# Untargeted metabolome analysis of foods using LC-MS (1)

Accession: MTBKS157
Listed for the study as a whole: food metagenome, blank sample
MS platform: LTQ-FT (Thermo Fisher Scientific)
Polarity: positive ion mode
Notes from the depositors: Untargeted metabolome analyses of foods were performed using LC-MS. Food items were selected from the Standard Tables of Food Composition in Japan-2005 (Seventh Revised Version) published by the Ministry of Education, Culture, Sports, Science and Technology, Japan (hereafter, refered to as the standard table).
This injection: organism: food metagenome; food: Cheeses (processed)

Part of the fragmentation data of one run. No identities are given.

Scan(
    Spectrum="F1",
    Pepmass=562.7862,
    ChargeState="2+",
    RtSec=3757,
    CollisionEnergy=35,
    msms=[
    (959.2610, 100),
    (735.4024, 43),
    (806.4986, 41),
    (480.2136, 31),
    (390.1756, 27),
    (319.1135, 9),
    (860.2803, 9),
    (634.2147, 6),
    (570.3929, 6),
    (641.4725, 5),
    (453.2104, 4),
    (491.3394, 4)
]
)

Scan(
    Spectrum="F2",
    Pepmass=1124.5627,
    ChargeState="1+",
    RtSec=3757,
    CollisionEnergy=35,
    msms=[
    (735.4847, 100),
    (727.2195, 62),
    (1107.2356, 54),
    (880.5505, 32),
    (823.8131, 32)
]
)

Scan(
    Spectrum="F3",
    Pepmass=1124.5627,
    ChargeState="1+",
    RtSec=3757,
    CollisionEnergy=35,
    msms=[
    (735.4470, 100),
    (1104.0264, 21),
    (491.4191, 19),
    (806.5051, 16),
    (959.2225, 13),
    (634.1089, 7),
    (1025.6276, 6),
    (1106.0228, 5)
]
)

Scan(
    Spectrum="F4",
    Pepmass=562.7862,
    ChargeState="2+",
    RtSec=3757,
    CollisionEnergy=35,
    msms=[
    (959.2806, 100),
    (735.4319, 44),
    (806.4084, 44),
    (480.2726, 32),
    (960.3963, 29),
    (390.2055, 28),
    (319.0320, 14),
    (860.3504, 13),
    (807.4630, 10),
    (736.5497, 9),
    (570.3146, 7),
    (453.2686, 6),
    (634.1190, 6),
    (166.1000, 5)
]
)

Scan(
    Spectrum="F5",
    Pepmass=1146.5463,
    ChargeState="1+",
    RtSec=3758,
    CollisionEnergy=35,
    msms=[
    (882.4617, 100),
    (999.7139, 79),
    (854.5259, 51),
    (953.5907, 24),
    (981.5001, 20),
    (628.5194, 18),
    (757.4973, 16),
    (999.1113, 15),
    (828.4902, 13),
    (900.5348, 10),
    (656.3946, 9),
    (1128.6167, 9),
    (927.5258, 6)
]
)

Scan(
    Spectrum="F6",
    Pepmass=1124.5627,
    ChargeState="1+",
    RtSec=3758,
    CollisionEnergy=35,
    msms=[
    (735.4614, 100),
    (959.4794, 28),
    (491.4744, 18),
    (741.3844, 14),
    (1032.8700, 14),
    (983.4996, 12),
    (1107.7571, 8),
    (471.2919, 7),
    (1102.6924, 7),
    (892.6418, 6),
    (806.3870, 6),
    (919.2209, 6),
    (1038.6361, 5),
    (809.7795, 5)
]
)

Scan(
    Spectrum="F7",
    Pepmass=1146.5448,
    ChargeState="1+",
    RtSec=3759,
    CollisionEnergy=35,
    msms=[
    (999.5654, 100),
    (882.4792, 91),
    (854.5154, 36),
    (953.5751, 22),
    (981.4508, 21),
    (757.4551, 20),
    (628.5228, 18),
    (900.5609, 11),
    (1128.7302, 10),
    (828.5278, 10),
    (656.3310, 6),
    (927.5424, 5)
]
)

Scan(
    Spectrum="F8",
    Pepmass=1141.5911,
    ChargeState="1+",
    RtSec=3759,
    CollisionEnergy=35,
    msms=[
    (1055.2357, 100),
    (783.7910, 39),
    (1052.5156, 21),
    (472.0450, 15)
]
)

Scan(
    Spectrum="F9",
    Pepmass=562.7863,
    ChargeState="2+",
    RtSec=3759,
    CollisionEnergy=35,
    msms=[
    (959.2796, 100),
    (960.3474, 61),
    (806.4133, 47),
    (735.4461, 40),
    (480.4274, 32),
    (390.0797, 22),
    (807.4364, 21),
    (736.4378, 15),
    (319.0941, 11),
    (860.3495, 8),
    (391.2281, 6),
    (905.4580, 5),
    (166.0386, 5),
    (634.1790, 4)
]
)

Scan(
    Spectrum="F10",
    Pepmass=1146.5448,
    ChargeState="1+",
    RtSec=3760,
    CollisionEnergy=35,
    msms=[
    (999.5747, 100),
    (882.5309, 95),
    (1000.5732, 58),
    (883.6035, 45),
    (854.5220, 44),
    (953.6014, 26),
    (981.5273, 24),
    (757.4678, 23),
    (855.6476, 20),
    (628.3970, 19),
    (900.5582, 15),
    (828.4930, 14),
    (656.3812, 12),
    (982.6157, 11)
]
)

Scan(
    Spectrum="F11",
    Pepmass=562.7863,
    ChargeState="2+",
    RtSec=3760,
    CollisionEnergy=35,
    msms=[
    (959.2739, 100),
    (960.3904, 69),
    (806.4063, 45),
    (735.4262, 39),
    (480.5166, 33),
    (807.4731, 30),
    (390.0945, 25),
    (736.4019, 25),
    (319.0199, 12),
    (860.2378, 9),
    (391.2505, 8),
    (961.4373, 8),
    (634.1802, 7),
    (641.4467, 5)
]
)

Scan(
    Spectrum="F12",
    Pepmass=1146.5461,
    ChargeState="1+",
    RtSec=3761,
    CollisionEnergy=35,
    msms=[
    (999.5476, 100),
    (882.5145, 82),
    (854.4916, 39),
    (953.5625, 23),
    (757.4670, 19),
    (628.4453, 17),
    (981.5775, 17),
    (900.5892, 12),
    (828.5532, 10),
    (1128.6129, 8),
    (881.8553, 8),
    (656.3738, 6),
    (927.6541, 5)
]
)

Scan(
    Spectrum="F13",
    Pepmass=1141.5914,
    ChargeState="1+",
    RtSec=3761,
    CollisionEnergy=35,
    msms=[
    (1103.8994, 100),
    (960.8610, 36),
    (842.4266, 35),
    (984.1801, 29),
    (1102.9413, 14),
    (778.2115, 13)
]
)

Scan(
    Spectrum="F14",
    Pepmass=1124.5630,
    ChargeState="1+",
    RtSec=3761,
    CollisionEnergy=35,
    msms=[
    (735.5667, 100),
    (807.4205, 83),
    (736.5240, 64),
    (959.6908, 51),
    (1025.7734, 38),
    (543.3039, 30),
    (939.3365, 30),
    (1000.5450, 29),
    (491.2465, 28),
    (1030.7793, 24),
    (1107.4241, 21),
    (960.3301, 21),
    (881.0101, 20),
    (881.6652, 18)
]
)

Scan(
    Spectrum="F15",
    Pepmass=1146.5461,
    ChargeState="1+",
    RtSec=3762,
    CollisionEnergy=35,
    msms=[
    (882.5226, 100),
    (999.5946, 94),
    (1000.5636, 59),
    (883.5085, 57),
    (854.4906, 44),
    (855.5869, 26),
    (757.4467, 24),
    (981.4984, 23),
    (953.5476, 22),
    (628.4337, 19),
    (828.4758, 14),
    (900.5800, 12),
    (954.5687, 10),
    (1128.5886, 10)
]
)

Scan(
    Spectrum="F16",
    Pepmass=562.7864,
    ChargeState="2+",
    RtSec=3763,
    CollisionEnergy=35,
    msms=[
    (959.3179, 100),
    (960.3526, 74),
    (806.4438, 43),
    (735.4111, 41),
    (480.2284, 26),
    (390.1249, 24),
    (807.4151, 24),
    (480.9622, 20),
    (736.4568, 18),
    (319.1014, 11),
    (860.2081, 8),
    (861.3150, 8),
    (391.1942, 7),
    (961.3364, 6)
]
)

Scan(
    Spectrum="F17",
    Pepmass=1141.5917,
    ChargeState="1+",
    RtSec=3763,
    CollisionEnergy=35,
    msms=[
    (1065.7808, 100),
    (1123.5461, 50),
    (734.4634, 31),
    (565.4124, 11),
    (599.2578, 10),
    (634.5591, 8)
]
)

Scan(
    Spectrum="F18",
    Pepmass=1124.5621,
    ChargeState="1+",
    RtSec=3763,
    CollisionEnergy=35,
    msms=[
    (900.5848, 100),
    (1063.6555, 67),
    (1096.7349, 59),
    (783.2469, 51),
    (736.2876, 43),
    (491.3408, 34),
    (1108.9133, 32),
    (963.2074, 31),
    (808.3303, 25),
    (807.4018, 22),
    (1117.9480, 18),
    (1067.5576, 17),
    (881.5083, 17),
    (907.4968, 15)
]
)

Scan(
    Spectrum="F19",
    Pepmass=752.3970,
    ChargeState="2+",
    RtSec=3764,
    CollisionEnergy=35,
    msms=[
    (806.4687, 100),
    (698.2476, 98),
    (599.2356, 11),
    (669.9960, 11),
    (699.1415, 9),
    (807.5441, 9),
    (1013.1988, 8),
    (735.4454, 6),
    (769.1016, 5),
    (1239.5155, 5),
    (1052.5990, 5)
]
)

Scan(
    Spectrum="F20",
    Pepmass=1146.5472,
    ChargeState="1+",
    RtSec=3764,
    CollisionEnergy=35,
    msms=[
    (999.5238, 100),
    (882.4928, 91),
    (883.6090, 84),
    (1000.6240, 72),
    (854.4475, 47),
    (855.6117, 35),
    (981.6228, 31),
    (757.5312, 23),
    (828.5283, 19),
    (982.5305, 17),
    (656.4573, 15),
    (900.5282, 15),
    (1128.6244, 15),
    (953.6241, 14)
]
)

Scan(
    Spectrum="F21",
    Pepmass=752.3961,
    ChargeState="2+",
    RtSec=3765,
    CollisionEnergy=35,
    msms=[
    (806.3019, 100),
    (698.0227, 47),
    (836.8699, 33),
    (378.9119, 27),
    (798.2819, 21),
    (967.3902, 20),
    (804.0762, 19),
    (721.9788, 18),
    (713.2879, 17),
    (672.2490, 15),
    (1052.5360, 14),
    (1012.8950, 13),
    (1012.0058, 12),
    (629.2084, 12)
]
)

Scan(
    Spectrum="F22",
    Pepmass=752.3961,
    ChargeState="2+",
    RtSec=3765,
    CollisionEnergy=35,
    msms=[
    (806.4284, 100),
    (698.3130, 95),
    (670.2549, 12),
    (1052.5327, 9),
    (769.4522, 8),
    (807.4639, 7),
    (599.2038, 6),
    (735.4191, 6),
    (629.6445, 5),
    (534.8912, 5),
    (873.1653, 4),
    (713.4969, 4)
]
)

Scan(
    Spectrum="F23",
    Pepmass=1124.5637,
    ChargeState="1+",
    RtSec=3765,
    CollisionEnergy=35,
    msms=[
    (649.2975, 100),
    (474.2261, 73),
    (481.2024, 71),
    (674.2333, 39)
]
)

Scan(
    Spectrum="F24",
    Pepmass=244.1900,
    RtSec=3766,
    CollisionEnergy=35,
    msms=[
    (226.1041, 100)
]
)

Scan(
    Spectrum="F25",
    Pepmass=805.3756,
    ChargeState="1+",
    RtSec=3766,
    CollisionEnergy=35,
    msms=[
    (489.3539, 100),
    (561.0425, 21),
    (245.1530, 20),
    (793.6498, 12),
    (756.9445, 11),
    (756.1624, 11),
    (795.5547, 8),
    (775.4260, 8),
    (761.7171, 8),
    (713.8832, 6),
    (769.0469, 5),
    (789.3196, 4),
    (779.3241, 4),
    (392.1180, 4)
]
)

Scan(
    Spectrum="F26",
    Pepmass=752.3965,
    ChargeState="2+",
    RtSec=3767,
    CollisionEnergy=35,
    msms=[
    (698.3584, 100),
    (806.4434, 97),
    (1012.8230, 39),
    (797.9723, 17),
    (734.6943, 15),
    (1060.9861, 14),
    (1052.7078, 13),
    (699.6866, 13),
    (661.9183, 12),
    (894.5539, 10),
    (696.0903, 10),
    (689.1388, 10),
    (902.2549, 9),
    (788.1048, 8)
]
)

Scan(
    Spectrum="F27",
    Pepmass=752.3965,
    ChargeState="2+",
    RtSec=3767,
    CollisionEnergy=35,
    msms=[
    (698.3456, 100),
    (806.4109, 77),
    (807.5059, 10),
    (599.2529, 8),
    (713.5472, 7),
    (905.4316, 7),
    (875.8414, 7),
    (769.3494, 6),
    (1052.4949, 5),
    (670.3284, 5),
    (1013.3901, 4),
    (1338.5526, 4),
    (907.4646, 4),
    (1069.4977, 4)
]
)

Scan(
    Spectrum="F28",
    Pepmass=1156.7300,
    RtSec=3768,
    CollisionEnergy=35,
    msms=[
    (1099.2825, 100),
    (865.6521, 72),
    (666.7827, 61),
    (1000.2019, 56),
    (960.4570, 49),
    (969.6958, 37),
    (826.0763, 34),
    (354.4330, 31),
    (1148.5353, 29),
    (665.0500, 27),
    (793.2988, 21),
    (501.4387, 20),
    (1128.3243, 20),
    (682.6078, 19)
]
)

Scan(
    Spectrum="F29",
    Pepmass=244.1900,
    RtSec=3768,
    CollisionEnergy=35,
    msms=[
    (226.1171, 100)
]
)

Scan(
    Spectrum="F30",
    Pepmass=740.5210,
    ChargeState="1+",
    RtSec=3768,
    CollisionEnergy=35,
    msms=[
    (599.5171, 100),
    (720.7651, 7)
]
)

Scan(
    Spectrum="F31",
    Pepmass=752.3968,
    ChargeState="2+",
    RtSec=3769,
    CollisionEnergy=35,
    msms=[
    (806.4456, 100),
    (698.2183, 73),
    (418.7099, 35),
    (1013.6370, 26),
    (743.6089, 23),
    (769.1639, 16),
    (1263.7780, 12),
    (740.3795, 12),
    (452.4677, 11),
    (672.4229, 11),
    (867.9536, 11),
    (716.4118, 10),
    (1338.3024, 7),
    (1045.8691, 6)
]
)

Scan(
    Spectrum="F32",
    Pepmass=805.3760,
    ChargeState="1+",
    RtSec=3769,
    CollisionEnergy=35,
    msms=[
    (489.2695, 100),
    (751.5599, 12),
    (582.3624, 11),
    (533.0131, 10),
    (561.2363, 10),
    (658.8018, 4),
    (740.1282, 4),
    (781.5637, 4)
]
)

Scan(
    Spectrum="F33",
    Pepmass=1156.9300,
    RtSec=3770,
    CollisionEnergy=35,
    msms=[
    (1092.0607, 100),
    (1108.1370, 50),
    (682.5621, 25),
    (1110.1284, 23),
    (585.6090, 19),
    (741.0526, 16),
    (1125.4613, 15),
    (1138.8452, 13),
    (1133.3660, 10),
    (1128.6123, 10),
    (906.7238, 10),
    (583.8217, 10),
    (674.3945, 9),
    (1020.5173, 9)
]
)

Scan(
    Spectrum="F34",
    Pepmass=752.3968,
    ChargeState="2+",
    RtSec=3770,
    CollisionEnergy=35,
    msms=[
    (699.2197, 100),
    (807.4448, 97),
    (698.2767, 89),
    (806.4017, 85),
    (669.7318, 26),
    (599.3838, 17),
    (709.8856, 14),
    (1013.8168, 13),
    (492.3649, 12),
    (1053.2747, 10),
    (591.9985, 9),
    (600.2961, 9),
    (736.4514, 9),
    (641.0699, 9)
]
)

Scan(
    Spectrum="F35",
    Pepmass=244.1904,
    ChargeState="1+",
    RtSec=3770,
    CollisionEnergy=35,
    msms=[
    (226.1251, 100)
]
)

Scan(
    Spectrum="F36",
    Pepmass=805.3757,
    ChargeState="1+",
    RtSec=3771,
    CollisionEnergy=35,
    msms=[
    (489.2823, 100),
    (245.0827, 23),
    (561.2169, 21),
    (796.3361, 6),
    (736.0550, 5),
    (471.1588, 5),
    (793.5122, 4),
    (414.1556, 4)
]
)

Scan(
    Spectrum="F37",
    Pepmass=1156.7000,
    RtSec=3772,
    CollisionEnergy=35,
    msms=[
    (919.7301, 100),
    (1007.8315, 46),
    (450.3553, 39),
    (603.4857, 30),
    (701.0547, 30),
    (1081.0293, 27),
    (1042.2600, 16),
    (654.1913, 15)
]
)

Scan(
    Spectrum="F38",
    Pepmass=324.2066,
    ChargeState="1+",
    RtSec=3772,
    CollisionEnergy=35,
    msms=[
    (268.1537, 100)
]
)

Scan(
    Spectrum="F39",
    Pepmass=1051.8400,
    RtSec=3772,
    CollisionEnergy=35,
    msms=[
    (1034.3219, 100),
    (411.8550, 96),
    (1023.6265, 89),
    (967.8898, 62),
    (804.4620, 53),
    (1037.7968, 53),
    (876.0706, 48),
    (1015.2576, 45),
    (807.5846, 39),
    (977.8872, 32),
    (1035.6794, 30),
    (997.9116, 24),
    (951.4384, 23),
    (754.4136, 14)
]
)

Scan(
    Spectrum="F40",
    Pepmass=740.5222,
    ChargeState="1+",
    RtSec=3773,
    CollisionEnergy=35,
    msms=[
    (599.6517, 100),
    (673.9390, 7),
    (306.3823, 4)
]
)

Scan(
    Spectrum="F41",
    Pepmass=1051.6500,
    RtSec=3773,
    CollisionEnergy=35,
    msms=[
    (1036.1371, 100),
    (864.4611, 55),
    (1002.1475, 41),
    (655.2589, 36),
    (930.2773, 29),
    (993.4456, 26),
    (663.2860, 20),
    (459.1309, 17),
    (1033.6213, 17),
    (1032.5811, 15),
    (476.9866, 14),
    (838.9103, 11),
    (931.4708, 11),
    (890.6022, 11)
]
)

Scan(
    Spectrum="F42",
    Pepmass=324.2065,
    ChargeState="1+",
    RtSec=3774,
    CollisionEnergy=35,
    msms=[
    (268.2137, 100)
]
)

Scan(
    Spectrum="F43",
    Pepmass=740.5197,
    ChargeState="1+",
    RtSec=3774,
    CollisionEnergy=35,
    msms=[
    (599.5598, 100),
    (695.5362, 7),
    (598.8528, 5),
    (588.4332, 5),
    (722.0182, 5),
    (696.2152, 5)
]
)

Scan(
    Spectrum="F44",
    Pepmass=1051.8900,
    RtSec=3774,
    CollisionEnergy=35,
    msms=[
    (1026.4259, 100),
    (887.5983, 38),
    (559.4752, 25),
    (757.9733, 25),
    (1037.5657, 23),
    (803.0186, 16),
    (911.1858, 12),
    (646.7391, 12),
    (890.1537, 10),
    (807.5853, 8)
]
)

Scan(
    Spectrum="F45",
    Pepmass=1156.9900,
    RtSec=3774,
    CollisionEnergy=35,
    msms=[
    (1131.5249, 100),
    (943.2456, 60),
    (1059.4121, 44),
    (750.2457, 43),
    (742.9398, 38),
    (565.4542, 36),
    (1034.3468, 30),
    (982.7035, 27),
    (903.7670, 26),
    (829.8119, 25),
    (890.3756, 21),
    (1095.8667, 21),
    (585.5375, 20),
    (645.3804, 19)
]
)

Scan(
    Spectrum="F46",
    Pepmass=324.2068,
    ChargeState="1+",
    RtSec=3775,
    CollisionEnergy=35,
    msms=[
    (268.2137, 100)
]
)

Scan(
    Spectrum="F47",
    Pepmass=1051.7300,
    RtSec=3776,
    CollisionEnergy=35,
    msms=[
    (801.5109, 100),
    (888.7014, 86),
    (880.4849, 83),
    (1034.0494, 73),
    (1007.0188, 36),
    (1008.5140, 29),
    (953.2737, 28),
    (787.4155, 27),
    (858.7501, 27),
    (905.0879, 23),
    (511.9214, 17),
    (968.0304, 12)
]
)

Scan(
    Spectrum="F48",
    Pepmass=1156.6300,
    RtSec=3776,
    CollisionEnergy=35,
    msms=[
    (1138.8290, 100),
    (1007.5750, 68),
    (1025.7085, 50),
    (682.7599, 38),
    (1112.4434, 33),
    (908.3347, 30),
    (797.7241, 28),
    (603.1964, 26),
    (583.6915, 22),
    (437.2025, 22),
    (910.1787, 21),
    (938.9182, 19),
    (455.2886, 17),
    (902.5275, 10)
]
)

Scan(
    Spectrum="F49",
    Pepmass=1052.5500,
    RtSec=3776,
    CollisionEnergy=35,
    msms=[
    (735.4427, 100),
    (887.4822, 52),
    (806.4463, 40),
    (491.3095, 16),
    (788.4678, 8),
    (570.4105, 8),
    (1034.5380, 6),
    (641.4636, 5)
]
)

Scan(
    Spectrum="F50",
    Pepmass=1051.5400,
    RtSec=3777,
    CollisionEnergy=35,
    msms=[
    (547.8126, 100),
    (326.3990, 78),
    (807.2720, 64),
    (936.5173, 53),
    (819.8407, 34),
    (603.3276, 16)
]
)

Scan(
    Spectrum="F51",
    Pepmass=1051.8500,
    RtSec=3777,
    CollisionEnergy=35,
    msms=[
    (1017.2373, 100),
    (1028.5983, 98),
    (1026.5544, 42),
    (860.0486, 40),
    (920.1807, 33),
    (1034.8110, 26),
    (1001.6653, 26),
    (888.5294, 23),
    (718.6506, 21),
    (1008.3191, 20),
    (326.3856, 19),
    (1035.6755, 19),
    (994.6946, 18),
    (870.2734, 16)
]
)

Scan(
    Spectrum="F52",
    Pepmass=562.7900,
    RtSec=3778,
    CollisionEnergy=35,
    msms=[
    (390.1213, 100),
    (319.1088, 58),
    (511.9759, 42),
    (480.2242, 42),
    (513.3713, 31),
    (541.6039, 27),
    (544.2742, 25),
    (526.4394, 21),
    (504.1706, 20),
    (519.3152, 20),
    (554.3915, 19),
    (542.4097, 16),
    (453.2441, 10),
    (375.6508, 9)
]
)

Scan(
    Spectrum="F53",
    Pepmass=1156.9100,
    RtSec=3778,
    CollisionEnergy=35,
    msms=[
    (682.9910, 100),
    (559.7397, 74),
    (1133.4147, 55),
    (865.0234, 48),
    (1007.6417, 47),
    (452.2140, 29),
    (364.1544, 26),
    (908.5760, 20)
]
)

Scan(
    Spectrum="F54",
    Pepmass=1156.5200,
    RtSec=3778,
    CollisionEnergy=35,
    msms=[
    (1090.9336, 100),
    (1084.4264, 55),
    (1093.0885, 43),
    (682.5372, 41),
    (1057.4092, 39),
    (1124.6691, 29),
    (930.2261, 25),
    (1007.6628, 21),
    (1053.9550, 17),
    (779.6542, 16),
    (665.3698, 15),
    (583.9075, 11),
    (443.3463, 10),
    (654.6537, 9)
]
)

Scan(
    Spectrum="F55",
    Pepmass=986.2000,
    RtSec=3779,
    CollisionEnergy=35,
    msms=[
    (948.7352, 100),
    (954.3931, 94),
    (937.5090, 77),
    (916.5398, 69),
    (959.6492, 48),
    (828.0425, 47),
    (924.5398, 43),
    (719.4362, 38),
    (903.0259, 35),
    (843.3434, 33),
    (495.9890, 26),
    (407.8892, 24),
    (864.9811, 20),
    (820.8060, 20)
]
)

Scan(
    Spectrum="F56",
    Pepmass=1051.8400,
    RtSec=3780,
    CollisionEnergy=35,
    msms=[
    (1024.1267, 100),
    (930.2263, 43),
    (1001.4939, 34),
    (888.3613, 29),
    (898.7426, 14),
    (1015.6621, 13),
    (727.5691, 12),
    (945.0382, 12),
    (1020.5253, 12),
    (936.3845, 11),
    (768.4176, 10),
    (825.1724, 8),
    (964.2078, 8),
    (1035.3997, 7)
]
)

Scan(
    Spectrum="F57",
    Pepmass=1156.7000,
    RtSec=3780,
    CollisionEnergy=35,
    msms=[
    (682.7236, 100),
    (682.0082, 45),
    (665.2103, 40),
    (1023.7351, 30),
    (578.7780, 24),
    (898.4857, 23)
]
)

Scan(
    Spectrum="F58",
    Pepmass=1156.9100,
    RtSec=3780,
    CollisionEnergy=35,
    msms=[
    (1084.2246, 100),
    (682.4690, 63),
    (1007.6366, 47),
    (908.4604, 39),
    (594.1804, 34),
    (1138.0111, 33),
    (1080.9099, 29),
    (957.4169, 28),
    (1069.5426, 26),
    (776.5281, 21),
    (683.9578, 18),
    (1025.4462, 17),
    (1034.6521, 15),
    (342.2028, 13)
]
)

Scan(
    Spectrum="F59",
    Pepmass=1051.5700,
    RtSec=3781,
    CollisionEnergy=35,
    msms=[
    (954.1016, 100),
    (980.9124, 28),
    (896.1814, 23),
    (567.4584, 22),
    (971.1549, 19),
    (920.6678, 19),
    (446.3289, 12),
    (577.0969, 11)
]
)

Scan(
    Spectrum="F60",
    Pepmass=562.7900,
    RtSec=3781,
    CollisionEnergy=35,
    msms=[
    (480.3096, 100),
    (319.1891, 49),
    (513.8068, 46),
    (527.3197, 17),
    (360.7288, 16),
    (390.2150, 16),
    (476.3996, 16),
    (453.2233, 15),
    (400.4407, 15),
    (545.0854, 12),
    (504.9568, 12),
    (554.0557, 11),
    (267.2196, 10),
    (442.8806, 9)
]
)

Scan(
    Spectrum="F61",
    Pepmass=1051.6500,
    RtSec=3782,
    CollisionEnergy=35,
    msms=[
    (997.6555, 100),
    (928.5663, 78),
    (601.9738, 55),
    (668.5747, 50),
    (361.7811, 42),
    (925.7788, 40),
    (1033.5911, 29),
    (922.7849, 26),
    (634.4554, 20),
    (986.7131, 20),
    (888.6442, 19),
    (924.8168, 19),
    (899.2415, 15),
    (779.5536, 15)
]
)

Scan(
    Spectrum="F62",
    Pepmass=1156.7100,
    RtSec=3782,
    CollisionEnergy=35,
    msms=[
    (1138.3746, 100),
    (1070.1843, 39),
    (682.3138, 34),
    (1007.6498, 33)
]
)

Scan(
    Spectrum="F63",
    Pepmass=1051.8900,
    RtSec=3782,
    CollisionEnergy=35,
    msms=[
    (941.2784, 100),
    (1016.0605, 83),
    (809.3577, 65),
    (641.1553, 30),
    (887.5814, 20),
    (1011.3030, 10)
]
)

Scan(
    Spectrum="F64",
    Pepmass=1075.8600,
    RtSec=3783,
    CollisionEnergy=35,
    msms=[
    (927.6027, 100),
    (1055.4117, 68),
    (1054.4116, 48),
    (871.6821, 46),
    (901.6805, 43),
    (810.4728, 41),
    (1037.8638, 38),
    (881.3723, 35),
    (908.9069, 34),
    (397.3399, 23),
    (718.3483, 21),
    (882.5748, 19),
    (811.5660, 19),
    (851.1919, 16)
]
)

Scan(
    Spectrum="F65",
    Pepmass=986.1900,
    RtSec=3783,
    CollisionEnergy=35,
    msms=[
    (965.9084, 100),
    (937.3373, 44),
    (865.3672, 30),
    (825.9757, 30),
    (947.7148, 27),
    (826.7450, 26),
    (754.2665, 26),
    (900.7019, 25),
    (961.5824, 24),
    (881.6470, 23),
    (969.3132, 21),
    (960.8191, 21),
    (610.4337, 19),
    (890.3948, 14)
]
)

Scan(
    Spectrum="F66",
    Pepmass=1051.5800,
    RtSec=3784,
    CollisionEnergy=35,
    msms=[
    (997.6650, 100),
    (1036.0377, 91),
    (859.5448, 49),
    (548.1686, 44),
    (964.2960, 38),
    (808.6543, 29),
    (855.1445, 27),
    (1013.6582, 22),
    (733.1013, 16),
    (1022.2006, 14),
    (775.4994, 14),
    (678.3780, 14),
    (700.3217, 13),
    (1022.8441, 8)
]
)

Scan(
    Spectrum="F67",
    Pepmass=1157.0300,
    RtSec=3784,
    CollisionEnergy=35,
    msms=[
    (477.0718, 100),
    (1139.0310, 66),
    (1007.7285, 58),
    (711.7689, 46),
    (630.2603, 38),
    (1057.6230, 38),
    (384.8677, 36),
    (742.5794, 35),
    (925.1954, 34),
    (1090.9937, 32),
    (488.1439, 32),
    (682.8508, 30),
    (820.0883, 27),
    (816.5879, 25)
]
)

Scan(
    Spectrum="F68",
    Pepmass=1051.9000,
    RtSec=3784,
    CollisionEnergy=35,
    msms=[
    (965.3568, 100),
    (948.5789, 98),
    (886.7834, 59),
    (857.6880, 37),
    (920.4628, 8),
    (915.7933, 8),
    (937.3850, 7),
    (928.6335, 6),
    (809.3741, 5)
]
)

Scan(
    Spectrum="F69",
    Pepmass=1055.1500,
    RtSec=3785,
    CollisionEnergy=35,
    msms=[
    (737.4339, 100),
    (1022.0905, 68),
    (939.4658, 62),
    (889.5659, 55),
    (996.0779, 49),
    (736.3872, 48),
    (996.6914, 45),
    (1038.4509, 42),
    (956.4435, 40),
    (941.7561, 32),
    (957.7985, 27),
    (493.3650, 26),
    (987.2811, 26),
    (843.8866, 25)
]
)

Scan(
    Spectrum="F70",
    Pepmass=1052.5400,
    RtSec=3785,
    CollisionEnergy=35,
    msms=[
    (735.4289, 100),
    (887.5190, 57),
    (806.4021, 21),
    (491.2885, 13),
    (928.2914, 12),
    (788.3541, 11),
    (1034.9056, 9),
    (1010.4504, 5),
    (562.3333, 5),
    (859.6481, 5),
    (570.3667, 4)
]
)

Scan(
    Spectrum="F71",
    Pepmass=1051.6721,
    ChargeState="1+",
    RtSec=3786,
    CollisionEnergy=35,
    msms=[
    (997.5410, 100),
    (749.8375, 54),
    (632.9023, 48),
    (937.7125, 46),
    (778.5187, 45),
    (1042.8091, 42),
    (862.7185, 38),
    (797.9919, 34),
    (757.7564, 33),
    (938.8329, 27),
    (1036.1066, 27),
    (958.0728, 20),
    (484.3283, 14),
    (380.0766, 13)
]
)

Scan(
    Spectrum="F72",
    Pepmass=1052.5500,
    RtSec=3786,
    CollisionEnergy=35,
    msms=[
    (735.4028, 100),
    (887.5719, 48),
    (491.3928, 26),
    (806.3628, 22),
    (570.1035, 9),
    (1034.5853, 9),
    (788.4351, 8),
    (552.3771, 6),
    (859.8743, 5),
    (1011.8423, 5),
    (839.6605, 5),
    (1035.7141, 4),
    (471.3228, 4)
]
)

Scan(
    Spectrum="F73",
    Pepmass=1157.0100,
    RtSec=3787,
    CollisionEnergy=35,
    msms=[
    (1113.6169, 100),
    (682.6388, 34),
    (602.3125, 14),
    (554.5280, 14),
    (325.8288, 13),
    (555.6584, 13),
    (1007.5494, 13),
    (1022.2932, 8),
    (976.7921, 8),
    (1031.7854, 6),
    (357.8362, 5)
]
)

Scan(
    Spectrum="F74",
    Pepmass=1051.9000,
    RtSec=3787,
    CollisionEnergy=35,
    msms=[
    (999.5195, 100),
    (920.1920, 93),
    (778.7484, 77),
    (964.1304, 68),
    (789.4509, 52),
    (1034.9963, 47),
    (971.4929, 43),
    (548.3555, 39),
    (773.2217, 39),
    (471.1617, 39),
    (614.4565, 38),
    (824.2427, 35),
    (792.7335, 33),
    (797.7765, 26)
]
)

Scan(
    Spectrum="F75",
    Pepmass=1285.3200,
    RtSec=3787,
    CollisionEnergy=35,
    msms=[
    (1257.0465, 100),
    (1106.4479, 67),
    (1261.1753, 52),
    (1199.0935, 28),
    (572.7022, 25),
    (1097.6365, 24),
    (946.2474, 15),
    (1008.8257, 15),
    (928.8877, 14),
    (1143.9323, 11),
    (1002.7903, 11),
    (1139.5591, 7),
    (764.1544, 6),
    (472.2570, 5)
]
)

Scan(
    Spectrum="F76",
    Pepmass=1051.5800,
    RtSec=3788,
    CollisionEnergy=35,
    msms=[
    (929.4698, 100),
    (936.5538, 70),
    (1014.8540, 44),
    (946.9630, 36),
    (930.1733, 31),
    (990.9844, 30),
    (1033.8674, 30),
    (900.7302, 29),
    (996.3757, 23),
    (426.4877, 22),
    (692.8839, 18),
    (654.8185, 15),
    (779.6371, 15),
    (971.2335, 15)
]
)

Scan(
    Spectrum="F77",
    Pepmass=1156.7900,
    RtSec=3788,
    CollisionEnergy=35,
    msms=[
    (1098.3983, 100),
    (1007.5931, 83),
    (1139.0341, 46),
    (587.5930, 28),
    (1124.4302, 23),
    (960.3966, 21),
    (1112.5912, 19),
    (1057.8894, 17),
    (779.5946, 17),
    (1126.0291, 16),
    (665.4416, 14),
    (1113.8757, 13),
    (984.4514, 13),
    (772.6004, 13)
]
)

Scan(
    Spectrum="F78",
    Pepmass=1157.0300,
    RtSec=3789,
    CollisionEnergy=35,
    msms=[
    (1127.4568, 100),
    (1020.3408, 32),
    (480.8428, 22),
    (1007.8584, 22),
    (1138.7848, 17),
    (527.2737, 10),
    (342.4039, 10),
    (1134.8816, 10)
]
)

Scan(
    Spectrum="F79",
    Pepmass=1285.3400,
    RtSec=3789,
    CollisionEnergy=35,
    msms=[
    (1242.9117, 100),
    (1262.5691, 43),
    (1226.3625, 31),
    (1258.2374, 30),
    (1232.3414, 28),
    (1266.7888, 27),
    (1211.4785, 22),
    (1215.5458, 21),
    (1151.3765, 20),
    (1263.7378, 20),
    (1152.9774, 20),
    (1103.7008, 18),
    (988.8973, 17),
    (1271.4082, 17)
]
)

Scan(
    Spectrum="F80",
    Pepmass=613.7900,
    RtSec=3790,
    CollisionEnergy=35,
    msms=[
    (595.6467, 100),
    (531.3409, 34),
    (534.5816, 33),
    (557.8953, 28),
    (500.1594, 25),
    (492.1354, 21),
    (283.2275, 19),
    (312.9943, 19),
    (596.4734, 17),
    (413.0733, 17),
    (460.2970, 16),
    (226.0498, 15),
    (498.5497, 15),
    (370.2756, 15)
]
)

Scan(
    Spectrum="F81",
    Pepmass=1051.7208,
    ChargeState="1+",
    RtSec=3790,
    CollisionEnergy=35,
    msms=[
    (920.2932, 100),
    (743.4463, 86),
    (518.0668, 79),
    (712.3535, 36),
    (326.0408, 26),
    (1035.8380, 26),
    (478.5063, 11),
    (984.9541, 10)
]
)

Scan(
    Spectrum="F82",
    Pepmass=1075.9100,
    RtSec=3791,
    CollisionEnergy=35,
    msms=[
    (1014.8425, 100),
    (895.1584, 85),
    (557.3906, 83),
    (576.5690, 58),
    (951.3400, 52),
    (811.5056, 51),
    (828.5299, 37),
    (593.4266, 33),
    (783.1982, 33),
    (938.2822, 31),
    (638.5283, 29),
    (1058.7927, 28),
    (681.7014, 25),
    (901.4824, 19)
]
)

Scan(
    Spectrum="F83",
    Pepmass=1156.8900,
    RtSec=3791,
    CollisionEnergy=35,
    msms=[
    (1007.9650, 100),
    (965.7937, 76),
    (1138.4048, 64),
    (583.1996, 56),
    (694.5833, 40),
    (1113.3315, 35),
    (1111.3618, 14),
    (1036.4882, 13)
]
)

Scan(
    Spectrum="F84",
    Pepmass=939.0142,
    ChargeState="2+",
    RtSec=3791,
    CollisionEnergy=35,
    msms=[
    (889.6293, 100),
    (1875.6666, 97),
    (1771.1731, 95),
    (1876.9426, 56),
    (1381.7252, 52),
    (908.7659, 50),
    (1294.5609, 42),
    (880.6669, 38),
    (983.9627, 35),
    (1018.4004, 34),
    (1482.6355, 30),
    (908.1278, 29),
    (1253.6150, 29),
    (920.2076, 29)
]
)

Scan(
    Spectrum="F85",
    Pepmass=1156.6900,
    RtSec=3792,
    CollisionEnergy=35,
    msms=[
    (1007.6233, 100),
    (972.2727, 73),
    (1142.7660, 72),
    (682.3259, 47),
    (1119.6653, 41),
    (1132.0132, 39),
    (984.5667, 26),
    (1108.5421, 21),
    (956.9852, 19),
    (527.3385, 18),
    (1137.9534, 14),
    (583.5131, 12),
    (450.9284, 11),
    (1066.3253, 9)
]
)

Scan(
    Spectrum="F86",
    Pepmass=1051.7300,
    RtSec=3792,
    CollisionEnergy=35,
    msms=[
    (1035.7701, 100),
    (1025.8846, 66),
    (956.6448, 38),
    (929.1326, 35),
    (920.2080, 34),
    (925.5050, 28),
    (781.5494, 24),
    (888.5518, 24),
    (1037.8002, 22),
    (818.1006, 21),
    (1036.4072, 19),
    (626.7064, 18),
    (778.2203, 18),
    (797.7867, 17)
]
)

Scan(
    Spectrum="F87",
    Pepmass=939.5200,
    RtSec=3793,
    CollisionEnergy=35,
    msms=[
    (889.5408, 100),
    (908.4754, 48),
    (880.7164, 34),
    (839.8216, 32),
    (831.1691, 29),
    (583.3525, 28),
    (840.6415, 22),
    (921.3450, 18),
    (809.3302, 16),
    (741.9035, 15),
    (870.4948, 14),
    (856.7462, 12),
    (909.4729, 12),
    (496.3495, 12)
]
)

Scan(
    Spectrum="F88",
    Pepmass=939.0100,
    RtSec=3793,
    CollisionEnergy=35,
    msms=[
    (889.4301, 100),
    (880.6964, 32),
    (799.5751, 28),
    (908.3881, 26),
    (682.0914, 20),
    (911.4470, 19),
    (583.3691, 18),
    (725.5163, 18),
    (742.0050, 16),
    (921.5339, 15),
    (840.1485, 12),
    (909.0587, 11),
    (838.3440, 9),
    (455.3265, 8)
]
)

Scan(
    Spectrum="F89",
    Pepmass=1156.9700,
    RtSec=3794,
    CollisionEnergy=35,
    msms=[
    (856.5624, 100),
    (1057.9404, 99),
    (768.4435, 90),
    (1093.6184, 72),
    (963.5466, 70),
    (1007.7463, 70),
    (602.8597, 47),
    (1114.6543, 46),
    (523.4280, 36),
    (1133.8159, 34),
    (894.7183, 34),
    (977.6992, 31),
    (996.8484, 29),
    (1087.4524, 28)
]
)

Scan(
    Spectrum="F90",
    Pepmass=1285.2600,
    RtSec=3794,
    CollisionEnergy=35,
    msms=[
    (937.7830, 100),
    (1241.4736, 88),
    (1266.7008, 85),
    (899.0831, 64),
    (1267.9905, 32),
    (757.4830, 26)
]
)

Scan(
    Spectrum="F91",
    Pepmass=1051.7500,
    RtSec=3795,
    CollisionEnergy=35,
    msms=[
    (1035.6844, 100),
    (898.9825, 19),
    (798.4062, 15),
    (577.4957, 14),
    (937.6593, 14),
    (967.0615, 13),
    (986.3844, 11),
    (742.4854, 8),
    (677.2209, 8),
    (876.2059, 7),
    (987.2893, 7),
    (1020.9495, 5)
]
)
